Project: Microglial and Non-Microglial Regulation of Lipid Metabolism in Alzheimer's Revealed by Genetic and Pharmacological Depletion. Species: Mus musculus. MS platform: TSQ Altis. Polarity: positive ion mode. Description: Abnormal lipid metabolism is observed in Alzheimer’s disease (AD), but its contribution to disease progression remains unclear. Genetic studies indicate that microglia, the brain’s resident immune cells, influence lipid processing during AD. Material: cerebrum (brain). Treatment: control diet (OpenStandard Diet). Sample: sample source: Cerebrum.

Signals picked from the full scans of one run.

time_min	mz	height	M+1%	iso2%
0.07	596.6	2.4e5	-	-
0.07	542.1	1.4e5	-	-
0.07	964.6	1.3e5	-	-
0.07	936.7	1.2e5	-	-
0.07	946.2	9.9e4	-	-
0.08	852.7	1.8e5	-	-
0.10	595.3	2.8e5	-	-
0.10	594.2	2.6e5	-	-
0.10	563.5	2.4e5	58	-
0.10	579.0	1.7e5	-	-
0.10	585.9	1.6e5	-	-
0.10	638.3	1.4e5	-	-
0.10	579.9	1.4e5	-	-
0.10	876.6	1.4e5	-	-
0.10	664.2	1.3e5	-	-
0.10	879.8	1.2e5	-	-
0.10	706.1	9.4e4	-	-
0.12	570.8	1.4e5	-	-
0.12	890.2	1.2e5	-	-
0.12	826.0	1.2e5	-	-
0.12	977.6	1.1e5	-	-
0.12	954.3	8.2e4	-	-
0.13	582.9	3.3e5	-	-
0.13	559.2	2.3e5	-	-
0.13	651.7	2.1e5	-	-
0.13	555.7	1.9e5	-	-
0.13	710.1	1.6e5	-	-
0.13	565.1	1.6e5	-	-
0.13	641.7	1.5e5	-	-
0.13	923.3	1.1e5	-	-
0.13	873.9	9.9e4	-	-
0.15	655.3	1.6e5	-	-
0.15	906.1	1.2e5	-	-
0.15	886.6	1.0e5	-	-
0.15	944.1	8.6e4	-	-
0.15	919.3	7.0e4	-	-
0.17	672.8	2.4e5	-	-
0.17	512.8	1.6e5	-	-
0.17	598.3	1.0e5	-	-
0.17	520.9	1.0e5	-	-
0.17	951.9	8.4e4	-	-
0.17	991.2	6.6e4	-	-
0.18	585.4	1.4e5	-	-
0.18	651.1	1.3e5	-	-
0.18	553.1	1.3e5	-	-
0.18	965.6	7.9e4	-	-
0.18	988.4	7.9e4	-	-
0.20	686.1	1.4e5	-	-
0.20	596.2	1.1e5	-	-
0.20	829.2	9.8e4	-	-
0.20	869.2	8.8e4	-	-
0.20	941.3	8.4e4	-	-
0.20	526.6	6.4e4	-	-
0.22	575.1	1.6e5	-	-
0.22	719.9	9.5e4	-	-
0.22	537.8	9.2e4	-	-
0.22	529.7	8.4e4	-	-
0.22	565.9	8.4e4	-	-
0.23	896.7	1.4e5	-	-
0.23	581.8	1.2e5	-	-
0.23	560.4	9.0e4	-	-
0.23	899.2	8.0e4	-	-
0.23	944.5	7.2e4	-	-
0.23	656.9	7.2e4	-	-
0.23	960.2	7.1e4	-	-
0.25	549.2	1.4e5	-	-
0.25	557.4	1.2e5	-	-
0.25	656.2	9.0e4	-	-
0.25	539.0	8.7e4	-	-
0.25	984.2	8.3e4	-	-
0.25	911.4	7.3e4	-	-
0.25	920.3	6.5e4	84	-
0.27	505.9	1.2e5	-	-
0.27	612.1	8.9e4	-	-
0.27	907.4	6.4e4	-	-
0.28	593.6	1.1e5	-	-
0.28	628.2	1.1e5	-	-
0.28	912.9	9.3e4	-	-
0.30	758.0	1.2e5	-	-
0.30	558.5	1.1e5	-	-
0.30	597.8	1.1e5	-	-
0.30	905.5	1.0e5	-	-
0.30	600.5	9.6e4	-	-
0.30	614.7	9.6e4	-	-
0.30	641.0	9.5e4	-	-
0.30	719.2	8.2e4	-	-
0.30	607.8	7.6e4	-	-
0.30	882.9	7.2e4	-	-
0.32	590.5	8.0e4	-	-
0.32	668.6	7.0e4	-	-
0.32	928.2	6.5e4	-	-
0.32	588.9	6.1e4	-	-
0.32	977.0	6.0e4	-	-
0.32	925.6	6.0e4	-	-
0.33	577.7	1.0e5	-	-
0.33	543.1	1.0e5	-	-
0.33	648.5	9.9e4	-	-
0.33	691.7	8.5e4	-	-
0.35	772.3	1.3e5	-	-
0.35	824.5	1.2e5	-	-
